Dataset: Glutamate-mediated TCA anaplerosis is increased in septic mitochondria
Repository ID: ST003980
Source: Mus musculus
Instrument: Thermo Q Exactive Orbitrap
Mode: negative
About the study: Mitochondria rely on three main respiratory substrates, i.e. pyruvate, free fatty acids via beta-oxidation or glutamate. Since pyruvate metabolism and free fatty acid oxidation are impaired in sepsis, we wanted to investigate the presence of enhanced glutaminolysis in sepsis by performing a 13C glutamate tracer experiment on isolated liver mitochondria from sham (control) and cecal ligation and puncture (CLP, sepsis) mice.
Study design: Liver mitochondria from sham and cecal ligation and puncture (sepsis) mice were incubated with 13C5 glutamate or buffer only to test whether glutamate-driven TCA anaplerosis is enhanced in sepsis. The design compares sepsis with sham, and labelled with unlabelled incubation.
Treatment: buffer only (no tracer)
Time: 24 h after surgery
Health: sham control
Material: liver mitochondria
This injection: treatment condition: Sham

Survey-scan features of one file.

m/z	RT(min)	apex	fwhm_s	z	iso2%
657.511	33.20	5.4e5	6	1	-
868.605	33.20	4.9e5	189	-	-
437.293	33.20	4.9e5	6	1	-
371.222	33.20	3.3e5	8	1	-
357.206	33.20	2.7e5	9	-	-
413.292	33.21	1.7e6	6	1	-
724.518	33.21	2.2e5	160	-	-
389.248	33.21	2.2e5	6	-	-
401.232	33.21	2.1e5	9	-	-
303.245	33.22	8.5e5	7	-	-
303.248	33.22	4.5e5	9	-	-
351.234	33.22	2.4e5	11	-	-
866.589	33.23	5.2e5	183	-	-
403.266	33.24	2.1e5	12	1	-
765.526	33.24	2.0e5	168	-	-
720.497	33.25	4.2e5	172	-	-
312.300	33.25	3.5e5	27	-	-
336.328	33.25	2.4e5	17	-	-
953.116	33.25	2.2e5	16	-	-
846.611	33.26	2.4e5	166	-	-
396.350	33.26	2.1e5	36	1	-
845.587	33.27	2.8e5	78	-	-
746.513	33.27	2.2e5	161	-	-
583.475	33.27	2.7e6	5	1	7
605.456	33.27	1.3e6	5	1	8
723.516	33.27	8.8e5	203	-	-
280.229	33.27	4.1e5	3	-	-
893.152	33.27	2.2e5	86	-	-
280.246	33.28	3.9e5	4	-	-
863.597	33.28	2.1e5	84	-	-
364.211	33.29	4.3e5	11	-	-
633.511	33.29	3.9e5	7	1	-
653.407	33.30	6.2e5	14	-	-
981.793	33.30	3.8e5	9	1	27
1038.801	33.30	2.4e5	8	-	-
798.564	33.30	2.0e5	8	1	-
581.457	33.31	2.7e6	7	1	8
725.594	33.31	2.0e6	9	1	10
611.509	33.31	1.9e6	10	1	9
315.210	33.31	2.6e5	9	-	-
